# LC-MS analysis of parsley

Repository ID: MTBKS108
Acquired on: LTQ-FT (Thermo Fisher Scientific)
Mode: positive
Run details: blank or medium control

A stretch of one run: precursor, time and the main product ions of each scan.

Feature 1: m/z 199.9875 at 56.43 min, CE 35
strong (>30%): 158.8567
weak (<5%): 82.9187 97.0663 98.1036 112.1302 182.0292

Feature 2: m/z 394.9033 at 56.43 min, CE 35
strong (>30%): 377.4083
medium (5-30%): 159.1883 223.2767 237.1976 254.9930 263.2477 267.0748 305.0862 322.8566 339.3407 351.3463 353.1905 358.9842
weak (<5%): 269.1185

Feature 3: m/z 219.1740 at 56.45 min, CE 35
strong (>30%): 203.0977
weak (<5%): 161.1592 175.1816

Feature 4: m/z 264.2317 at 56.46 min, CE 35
strong (>30%): 219.1806
weak (<5%): 223.0084 246.0833

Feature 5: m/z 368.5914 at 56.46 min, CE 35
strong (>30%): 326.9168 340.3002 350.3597 351.3038
medium (5-30%): 157.1476 229.0274 234.2454 255.2462 307.2055 322.1702 332.3656 333.2603 344.7537 347.8731

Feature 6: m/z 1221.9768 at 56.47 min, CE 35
strong (>30%): 878.1570 990.2037 1090.1335
medium (5-30%): 778.2538 890.2407 978.0422 979.1344
weak (<5%): 455.3753 666.2297 767.4307 838.2295 866.3033 879.2582 1091.2899

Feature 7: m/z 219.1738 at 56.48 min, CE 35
strong (>30%): 203.1169
weak (<5%): 121.0330 161.1967 175.1445

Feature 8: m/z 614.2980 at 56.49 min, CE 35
strong (>30%): 567.6906 568.3583 578.0523 596.1330 596.9575
medium (5-30%): 286.9617 465.1231 485.1539 521.2697 542.1876 570.6696 572.7880 576.3524 592.5625

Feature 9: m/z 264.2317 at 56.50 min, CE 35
strong (>30%): 219.1651
weak (<5%): 246.1204

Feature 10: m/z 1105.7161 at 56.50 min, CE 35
strong (>30%): 1059.5558 1088.3113
medium (5-30%): 863.7429 1065.7917 1070.1648 1082.3043 1090.7075

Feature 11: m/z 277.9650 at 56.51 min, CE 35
strong (>30%): 235.2031 236.9037 259.1296 260.1267
medium (5-30%): 133.1788 180.1319 207.1130 220.1333 221.0273 231.1785 241.1672 250.2381 254.7988 263.1584

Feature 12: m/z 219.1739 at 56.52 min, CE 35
strong (>30%): 203.1282
weak (<5%): 121.0884 161.1315 175.1335
